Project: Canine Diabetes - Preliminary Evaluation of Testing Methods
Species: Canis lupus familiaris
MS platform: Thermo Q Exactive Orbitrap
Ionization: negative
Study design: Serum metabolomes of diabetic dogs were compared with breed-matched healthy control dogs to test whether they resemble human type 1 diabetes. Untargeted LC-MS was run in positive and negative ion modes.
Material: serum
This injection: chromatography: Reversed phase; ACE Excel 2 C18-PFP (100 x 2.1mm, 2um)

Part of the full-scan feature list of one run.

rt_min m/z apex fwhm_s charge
0.06 186.0534 4.4e4 1 -
0.06 234.9800 4.2e4 1 -
0.06 219.0258 4.1e4 1 -
0.06 828.5759 3.7e5 1 1
0.06 830.5908 3.0e5 1 1
0.06 84.9507 2.9e5 1 -
0.06 165.0411 2.6e5 1 -
0.06 870.5489 2.2e5 1 -
0.06 826.5608 2.1e5 1 -
0.06 149.9945 2.1e5 1 -
0.06 129.9758 1.6e5 1 -
0.06 114.9898 1.5e5 1 -
0.06 249.9641 1.1e5 1 -
0.06 195.0137 1.0e5 1 -
0.06 96.0200 7.4e4 2 -
0.06 195.9976 4.3e4 1 -
0.06 168.9895 3.4e4 1 -
0.07 192.9287 4.8e5 1 -
0.07 146.9233 4.1e5 1 -
0.07 134.8947 2.9e5 1 -
0.07 109.9860 2.8e5 1 -
0.07 174.8872 2.7e5 1 -
0.07 118.9271 2.6e5 1 -
0.07 163.8976 2.4e5 1 -
0.07 99.9255 2.1e5 1 -
0.07 194.9243 2.1e5 1 -
0.07 328.9040 2.0e5 1 -
0.07 260.9162 1.9e5 1 -
0.07 252.9034 1.7e5 1 -
0.07 320.8886 1.6e5 1 -
0.07 342.8732 1.5e5 1 -
0.07 148.9189 1.4e5 1 -
0.07 396.8914 1.3e5 1 -
0.07 216.8535 1.2e5 1 -
0.07 92.0067 8.3e4 2 -
0.07 102.9331 7.5e4 1 -
0.07 262.9117 6.6e4 1 -
0.07 330.8989 6.5e4 1 -
0.07 181.9765 6.5e4 1 -
0.07 171.9324 6.0e4 1 -
0.07 104.9288 4.5e4 2 -
0.07 138.8907 3.4e4 1 -
0.07 310.9311 3.1e5 1 -
0.07 128.9598 2.2e5 1 -
0.07 136.8629 2.0e5 1 -
0.07 378.9183 1.8e5 1 -
0.07 139.8971 1.6e5 1 -
0.07 121.0296 1.6e5 1 -
0.07 189.9310 1.4e5 2 -
0.07 113.9808 1.2e5 1 -
0.07 143.9237 1.2e5 1 -
0.07 264.9345 1.2e5 1 -
0.07 141.8948 1.1e5 1 -
0.07 150.9829 1.1e5 1 -
0.07 140.9862 1.1e5 2 -
0.07 332.9219 1.0e5 1 -
0.07 126.8812 1.0e5 1 -
0.07 232.9146 1.0e5 5 -
0.07 177.8999 8.7e4 1 -
0.07 137.0243 8.4e4 1 -
0.07 300.9031 6.7e4 1 -
0.07 213.0558 6.7e4 1 -
0.07 232.9445 6.1e4 1 -
0.07 257.9186 5.1e4 1 -
0.07 133.9102 4.8e4 1 -
0.08 143.9390 4.2e5 1 -
0.08 107.0250 2.8e5 1 -
0.08 125.0357 2.6e5 1 -
0.08 102.9487 2.4e5 2 -
0.08 108.0202 2.4e5 1 -
0.08 111.0200 2.4e5 1 -
0.08 178.9777 2.3e5 1 -
0.08 92.0251 2.1e5 2 -
0.08 188.9331 2.0e5 2 -
0.08 164.9570 1.9e5 1 -
0.08 152.0466 1.8e5 1 -
0.08 140.0466 1.8e5 1 -
0.08 231.9315 1.8e5 3 -
0.08 198.9363 1.6e5 31 -
0.08 240.9109 1.5e5 2 -
0.08 308.8638 1.2e5 2 -
0.08 137.0357 1.2e5 1 -
0.08 95.0248 1.2e5 1 -
0.08 164.0467 1.1e5 1 -
0.08 127.0514 1.1e5 1 -
0.08 121.0408 1.0e5 1 -
0.08 255.9162 9.3e4 1 -
0.08 186.9325 8.0e4 1 -
0.08 97.0404 7.0e4 4 -
0.08 207.9312 6.4e4 1 -
0.08 82.0294 6.1e4 1 -
0.08 154.9742 5.5e4 8 -
0.08 91.0298 5.4e4 2 -
0.08 185.9335 5.2e4 1 -
0.08 388.8770 5.2e4 1 -
0.08 128.0354 4.9e4 20 -
0.08 299.9191 4.3e4 2 -
0.08 145.9190 4.1e4 1 -
0.08 140.9394 4.0e4 2 -
0.08 196.8945 3.9e4 1 -
0.08 145.9312 3.8e4 2 -
0.08 99.9489 3.7e4 2 -
0.08 130.0146 4.0e5 4 -
0.08 84.0087 2.6e5 1 -
0.08 114.0196 1.7e5 26 -
0.08 124.0278 1.5e5 2 -
0.08 123.0201 1.4e5 3 -
0.08 155.9915 1.4e5 1 -
0.08 99.0197 1.2e5 6 -
0.08 157.0254 9.6e4 2 -
0.08 102.0195 9.2e4 24 -
0.08 169.0256 8.4e4 1 -
0.08 139.0150 7.7e4 1 -
0.08 86.0243 6.5e4 3 -
0.08 126.0198 5.0e4 1 -
0.08 127.9964 3.5e4 1 -
0.08 188.9129 3.5e5 31 1
0.08 103.0034 2.8e5 9 -
0.08 84.9903 1.8e5 30 -
0.08 199.9812 1.1e5 2 -
0.08 344.8800 1.0e5 8 -
0.08 148.0252 8.7e4 23 -
0.08 171.9105 8.6e4 1 -
0.08 160.9179 6.6e4 30 -
0.08 268.9526 5.1e4 29 -
0.08 216.9394 4.4e4 4 -
0.08 366.8607 3.4e4 1 -
0.09 232.9027 3.5e5 30 -
0.09 312.9425 3.0e5 30 -
0.09 178.8840 1.4e5 26 -
0.09 185.9139 1.1e5 4 -
0.09 148.9439 6.7e4 29 -
0.09 229.9158 6.6e4 9 -
0.09 227.9004 5.9e4 14 -
0.09 424.9201 5.5e4 29 -
0.09 234.9022 3.6e4 1 -
0.09 305.9417 3.6e4 4 -
0.10 101.0243 4.5e4 32 -
0.10 146.9466 1.7e5 29 -
0.10 161.0456 1.5e5 11 1
0.10 105.0190 3.3e4 8 -
0.10 115.9908 4.0e4 10 -
0.12 160.8420 4.2e5 16 -
0.12 154.8984 3.9e4 9 -
0.13 162.8391 3.9e5 16 1
0.13 197.8079 9.7e4 19 -
0.14 92.0250 3.5e5 9 1
0.14 207.0509 1.2e5 12 -
0.14 89.0751 7.7e4 8 -
0.14 231.9553 5.0e4 20 -
0.15 138.0309 1.1e5 14 -
0.15 127.9990 3.8e4 22 -
0.15 88.9014 3.4e4 6 -
0.17 199.8050 5.1e4 10 -
0.17 97.0039 4.8e4 26 -
0.17 153.9468 4.4e4 19 -
0.18 72.9925 4.7e5 30 -
0.18 189.9992 3.9e4 29 -
0.19 149.0090 4.1e4 30 -
0.21 195.8109 7.7e4 18 -
0.21 88.8991 6.3e4 12 -
0.22 211.9811 4.5e4 29 -
0.23 103.0146 1.4e5 34 -
0.23 132.9698 3.6e4 14 -
0.23 113.0242 3.4e4 30 -
0.25 101.9750 3.4e4 27 -
0.26 93.0075 5.1e4 33 -
0.30 90.9920 3.5e5 32 -
0.30 75.0082 1.2e5 33 -
0.30 221.9408 8.2e4 30 -
0.34 127.0150 6.0e4 35 -
0.36 257.8191 5.4e4 29 -
0.37 112.9990 2.1e5 31 -
0.37 255.8220 5.9e4 28 -
0.38 88.9648 1.6e5 22 -
0.40 88.9011 3.6e4 8 -
0.41 128.9805 8.7e4 30 -
0.42 117.9863 1.5e5 30 -
0.42 222.9359 9.6e4 32 -
0.42 222.9470 7.6e4 30 -
0.44 96.9693 3.2e5 31 -
0.44 186.9648 1.4e5 28 -
0.44 96.9598 8.0e4 31 -
0.44 150.9628 7.3e4 30 -
0.45 201.9686 1.2e5 30 -
0.45 100.9879 9.9e4 29 -
0.45 148.9546 9.2e4 29 -
0.48 133.0143 1.2e5 28 -
0.48 231.8947 3.5e4 30 -
0.49 176.9358 6.2e4 32 -
0.49 115.0148 4.6e4 33 -
0.49 208.9468 3.7e4 29 -
0.50 172.9702 4.5e4 29 -
0.52 228.9600 2.8e5 30 -
0.52 322.8978 2.1e5 30 -
0.52 178.9834 1.8e5 28 -
0.52 134.9939 1.6e5 28 -
0.52 232.9744 1.2e5 28 -
0.52 196.9206 7.3e4 30 -
0.52 138.9649 4.4e4 27 -
